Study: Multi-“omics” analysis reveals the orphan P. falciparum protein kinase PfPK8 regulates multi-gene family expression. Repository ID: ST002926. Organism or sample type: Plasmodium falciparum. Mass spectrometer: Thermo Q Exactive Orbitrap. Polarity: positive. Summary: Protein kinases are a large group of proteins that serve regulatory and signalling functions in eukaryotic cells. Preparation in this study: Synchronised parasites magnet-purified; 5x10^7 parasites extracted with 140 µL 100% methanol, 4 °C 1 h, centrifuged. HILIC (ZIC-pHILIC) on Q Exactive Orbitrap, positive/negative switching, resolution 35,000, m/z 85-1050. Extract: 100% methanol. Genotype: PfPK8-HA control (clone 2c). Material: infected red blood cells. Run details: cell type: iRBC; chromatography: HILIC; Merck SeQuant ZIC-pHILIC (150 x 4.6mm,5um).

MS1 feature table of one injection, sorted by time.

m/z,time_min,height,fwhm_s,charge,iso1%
622.358,26.23,3.1e5,13,-,-
644.340,26.23,3.0e5,11,-,-
1094.750,26.23,2.9e5,11,-,-
833.784,26.23,2.8e5,14,-,-
749.801,26.23,2.7e5,12,-,-
801.313,26.23,2.7e5,13,-,-
314.903,26.23,2.6e5,13,-,-
580.367,26.23,2.5e5,10,2,62
1032.754,26.23,2.5e5,12,-,-
938.276,26.23,2.3e5,9,-,-
791.794,26.23,2.3e5,12,-,-
549.367,26.23,2.0e5,14,-,-
477.846,26.23,1.9e5,12,-,-
603.819,26.23,1.8e5,8,-,-
959.756,26.23,1.8e5,13,-,-
538.376,26.23,1.7e5,15,2,72
790.323,26.23,1.7e5,10,2,106
1180.704,26.23,1.3e5,4,-,-
395.215,26.23,1.3e5,6,-,-
414.363,26.23,1.2e5,10,-,-
916.294,26.23,1.2e5,17,-,-
592.830,26.24,1.3e6,15,1,9
705.839,26.24,1.1e6,15,1,16
906.776,26.24,1.1e6,11,-,-
559.856,26.24,9.7e5,16,1,7
208.938,26.24,9.4e5,18,-,-
747.830,26.24,9.3e5,13,1,14
466.845,26.24,8.9e5,15,-,-
926.785,26.24,8.4e5,14,-,-
831.813,26.24,8.3e5,12,1,16
698.797,26.24,7.3e5,13,-,-
475.874,26.24,7.0e5,18,-,-
636.792,26.24,6.2e5,15,-,-
1220.724,26.24,5.3e5,11,-,-
499.827,26.24,4.6e5,12,-,-
393.863,26.24,4.4e5,13,-,-
1074.741,26.24,4.1e5,12,-,-
371.882,26.24,3.9e5,19,-,-
957.785,26.24,3.7e5,12,-,-
720.774,26.24,3.4e5,12,-,-
1063.750,26.24,3.1e5,11,-,-
1242.702,26.24,3.0e5,10,-,-
928.757,26.24,3.0e5,12,-,-
804.757,26.24,2.4e5,11,-,-
550.835,26.24,2.3e5,12,-,-
1231.712,26.24,2.2e5,12,-,-
770.314,26.24,2.1e5,9,2,60
88.979,26.24,1.9e5,6,-,-
391.891,26.24,1.9e5,20,-,-
687.801,26.24,1.8e5,10,-,-
296.954,26.24,1.6e5,15,-,-
186.957,26.24,1.4e5,7,-,-
413.265,26.24,1.4e5,12,-,-
739.312,26.24,1.3e5,11,-,-
358.893,26.26,1.3e6,17,-,-
685.829,26.26,1.2e6,15,1,14
413.860,26.26,1.2e6,15,-,-
663.847,26.26,1.1e6,16,-,-
769.812,26.26,9.1e5,17,1,14
811.803,26.26,8.3e5,13,-,-
696.815,26.26,6.9e5,10,-,-
1010.768,26.26,5.9e5,12,-,-
495.883,26.26,5.6e5,17,-,-
444.874,26.26,5.4e5,15,-,-
915.795,26.26,4.9e5,12,-,-
297.922,26.26,4.6e5,17,-,-
1021.760,26.26,3.9e5,13,-,-
592.798,26.26,3.7e5,17,-,-
844.774,26.26,3.3e5,9,-,-
948.767,26.26,3.2e5,12,-,-
455.865,26.26,3.2e5,17,-,-
759.323,26.26,3.0e5,16,-,-
519.837,26.26,3.0e5,12,-,-
927.287,26.26,2.3e5,10,2,70
1116.735,26.26,2.2e5,12,-,-
1189.720,26.26,2.0e5,11,-,-
812.304,26.26,2.0e5,12,-,-
1096.721,26.26,1.7e5,9,-,-
764.738,26.26,1.5e5,12,-,-
1095.248,26.26,1.4e5,12,-,-
446.818,26.26,1.4e5,12,-,-
613.340,26.26,1.3e5,12,-,-
1011.267,26.26,1.3e5,15,-,-
128.944,26.28,1.3e6,7,-,-
612.835,26.28,7.5e5,12,-,-
128.968,26.28,6.7e5,12,-,-
235.921,26.28,6.6e5,18,-,-
873.803,26.28,6.0e5,12,-,-
990.759,26.28,5.0e5,15,-,-
549.868,26.28,4.5e5,17,-,-
433.883,26.28,4.5e5,18,-,-
541.820,26.28,2.2e5,15,-,-
728.322,26.28,2.2e5,16,2,81
560.358,26.28,2.1e5,6,-,-
359.922,26.28,1.8e5,17,-,-
896.285,26.28,1.8e5,13,2,67
1043.739,26.28,1.8e5,9,-,-
448.851,26.28,1.6e5,7,-,-
1178.729,26.28,1.5e5,14,-,-
823.296,26.28,1.4e5,6,2,113
488.870,26.28,1.4e5,10,-,-
866.753,26.28,1.4e5,10,-,-
677.814,26.28,1.4e5,13,-,-
938.776,26.28,1.2e5,7,-,-
168.930,26.29,4.9e5,4,-,-
234.938,26.29,2.7e5,8,-,-
274.879,26.29,2.7e5,6,-,-
1022.257,26.29,1.9e5,5,-,-
269.194,26.29,1.6e5,110,-,-
591.858,26.29,1.5e5,11,-,-
832.313,26.29,1.5e5,15,2,89
781.303,26.29,1.3e5,15,-,-
1200.711,26.29,1.2e5,8,-,-
360.923,26.29,1.2e5,11,-,-
422.892,26.31,3.0e5,20,-,-
329.891,26.31,1.8e5,12,-,-
409.231,26.31,1.8e5,31,-,-
128.964,26.34,8.8e5,6,-,-
299.712,26.42,1.6e5,94,-,-
217.068,26.49,1.7e5,21,-,-
250.892,26.64,2.2e5,7,-,-
144.927,26.65,7.2e5,8,-,-
184.920,26.65,2.4e5,8,-,-
266.866,26.67,1.9e5,6,-,-
200.894,26.69,2.4e5,6,-,-
282.840,26.71,2.0e5,6,-,-
160.901,26.73,9.6e5,29,-,-
622.727,26.78,1.5e5,36,-,-
260.858,26.78,1.5e5,44,-,-
216.868,26.80,2.9e5,44,-,-
360.814,26.80,1.5e5,39,-,-
162.900,26.80,1.3e5,29,-,-
298.813,26.88,2.8e5,39,-,-
176.855,26.88,1.3e5,16,-,-
238.876,26.90,2.4e5,17,-,-
138.919,26.93,8.8e5,22,-,-
738.658,26.93,3.4e5,18,1,15
776.613,26.93,3.1e5,15,1,25
838.615,26.93,2.0e5,16,1,24
876.569,26.93,1.9e5,16,-,-
514.700,26.93,1.9e5,16,1,17
140.918,26.93,1.5e5,21,-,-
338.832,26.95,9.9e5,17,1,4
96.928,26.95,9.0e5,19,-,-
234.840,26.95,4.3e5,15,-,-
414.743,26.95,4.0e5,13,-,-
370.754,26.95,3.9e5,12,-,-
576.700,26.95,3.9e5,17,-,-
452.699,26.95,2.7e5,15,-,-
180.871,26.95,2.2e5,16,-,-
454.697,26.95,1.4e5,11,-,-
425.205,26.95,1.2e5,21,1,26
638.701,26.96,8.5e5,16,1,9
476.744,26.96,7.8e5,13,1,7
438.788,26.96,7.3e5,15,1,6
538.745,26.96,4.7e5,14,1,8
676.657,26.96,4.6e5,17,1,23
578.699,26.96,2.1e5,16,-,-
416.742,26.96,1.9e5,12,-,-
878.568,26.96,1.9e5,15,1,20
372.752,26.96,1.7e5,13,-,-
614.656,26.96,1.3e5,14,-,-
642.698,26.96,1.2e5,14,-,-
840.612,26.98,1.4e5,16,1,25
250.051,27.01,6.6e5,26,-,-
221.042,27.10,1.9e5,61,-,-
282.840,27.36,1.4e5,15,-,-
200.894,27.38,1.4e5,24,-,-
233.042,27.40,1.5e5,83,-,-
144.927,27.55,3.8e5,32,-,-
123.040,27.57,1.3e5,38,-,-
128.953,27.75,1.6e5,25,-,-
166.050,27.79,2.4e5,40,1,11
223.096,27.81,8.7e5,11,1,14
209.069,27.81,1.4e5,12,-,-
312.217,27.84,5.8e5,11,1,19
221.117,27.84,5.6e5,9,1,13
277.180,27.84,4.8e5,9,1,18
333.146,27.84,4.0e5,9,1,19
104.071,27.84,2.7e5,27,-,-
244.190,27.84,1.9e5,8,-,-
172.116,27.84,1.7e5,8,-,-
256.154,27.84,1.4e5,10,-,-
137.060,27.84,1.2e5,9,-,-
239.128,27.86,1.1e6,8,1,13
183.065,27.86,8.7e5,8,1,9
161.096,27.86,8.7e5,17,1,12
165.055,27.86,8.1e5,9,1,9
268.191,27.86,7.7e5,1056,-,-
294.206,27.86,6.2e5,11,1,20
171.113,27.86,4.9e5,29,-,-
203.107,27.86,4.0e5,8,1,17
340.247,27.86,3.0e5,7,1,29
123.044,27.86,1.8e5,8,-,-
238.144,27.86,1.7e5,9,-,-
295.191,27.86,1.7e5,11,1,20
415.245,27.86,1.5e5,11,1,22
307.212,27.86,1.3e5,25,2,40
243.196,27.88,1.9e5,14,-,-
334.751,27.90,2.7e5,21,-,-
